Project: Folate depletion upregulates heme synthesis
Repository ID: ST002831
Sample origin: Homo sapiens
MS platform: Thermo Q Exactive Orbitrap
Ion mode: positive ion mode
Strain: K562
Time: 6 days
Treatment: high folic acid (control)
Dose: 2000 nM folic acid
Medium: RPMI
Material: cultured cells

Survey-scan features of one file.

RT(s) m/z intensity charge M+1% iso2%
513 124.039 1.4e5 - - -
513 304.066 1.4e5 - - -
515 230.066 9.3e5 - - -
515 275.135 8.3e5 - - -
515 383.116 7.6e5 - - -
515 302.071 6.4e5 - - -
515 162.051 6.1e5 - - -
515 292.103 5.6e5 - - -
515 357.114 5.3e5 - - -
515 341.124 4.9e5 - - -
515 297.070 4.1e5 - - -
515 115.958 3.9e5 - - -
515 184.024 3.4e5 - - -
515 191.103 3.1e5 - - -
515 165.087 2.7e5 - - -
515 164.092 2.2e5 - - -
515 301.075 2.0e5 - - -
515 224.055 1.5e5 - - -
515 126.055 1.5e5 - - -
518 401.215 1.3e6 1 17 -
518 263.074 1.1e6 - - -
518 310.113 8.9e5 - - -
518 104.107 8.8e5 - - -
518 229.080 7.1e5 - - -
518 370.151 5.8e5 - - -
518 194.085 5.8e5 - - -
518 127.050 4.2e5 - - -
518 347.076 3.5e5 - - -
518 268.045 3.5e5 - - -
518 207.061 3.4e5 - - -
518 432.155 3.0e5 - - -
518 156.984 2.6e5 - - -
518 328.067 2.4e5 - - -
518 222.097 2.1e5 - - -
518 430.230 1.9e5 - - -
520 375.199 1.6e6 - - -
520 332.147 1.1e6 - - -
520 234.077 6.3e5 - - -
520 157.074 4.4e5 - - -
520 72.081 4.3e5 - - -
520 328.114 3.3e5 - - -
520 366.133 2.4e5 - - -
520 331.002 2.3e5 - - -
520 215.223 1.6e5 - - -
522 146.165 1.5e6 - - -
522 228.050 5.3e5 - - -
524 666.133 8.9e5 - - -
524 125.076 6.5e5 - - -
524 86.096 6.3e5 - - -
526 251.124 1.2e6 - - -
526 277.084 9.5e5 - - -
526 221.019 4.7e5 - - -
528 98.984 1.2e6 - - -
528 166.063 6.9e5 - - -
530 261.605 1.2e6 - - -
530 389.180 1.1e6 - - -
530 71.073 1.0e6 - - -
533 258.140 1.1e6 - - -
533 768.121 5.9e5 - - -
533 296.057 5.9e5 - - -
533 97.991 5.2e5 - - -
533 405.210 4.0e5 - - -
533 198.124 3.5e5 - - -
535 90.055 1.6e6 - - -
535 386.169 1.4e6 - - -
535 98.984 1.1e6 - - -
535 445.163 7.4e5 - - -
535 143.045 4.0e5 - - -
535 169.025 3.8e5 - - -
537 159.077 5.2e5 - - -
537 191.067 3.8e5 - - -
537 154.045 3.5e5 - - -
537 129.026 3.1e5 - - -
537 228.196 2.9e5 - - -
537 217.130 2.6e5 - - -
539 130.063 1.1e6 - - -
539 188.176 8.3e5 - - -
539 340.154 6.7e5 - - -
539 239.139 6.3e5 - - -
539 94.062 3.9e5 - - -
539 201.087 2.7e5 - - -
539 223.048 1.5e5 - - -
541 203.053 1.5e6 - - -
541 230.186 8.6e5 - - -
541 380.082 4.6e5 - - -
541 155.045 4.0e5 - - -
541 258.084 3.5e5 - - -
541 222.098 3.5e5 - - -
541 173.056 3.1e5 - - -
541 302.071 2.6e5 - - -
541 157.074 2.4e5 - - -
541 128.034 2.2e5 - - -
541 124.087 2.2e5 - - -
541 125.071 2.2e5 - - -
541 309.095 2.0e5 - - -
541 148.061 1.8e5 - - -
541 145.050 1.1e5 - - -
543 146.165 1.5e6 - - -
543 342.073 6.8e5 - - -
543 219.098 6.1e5 - - -
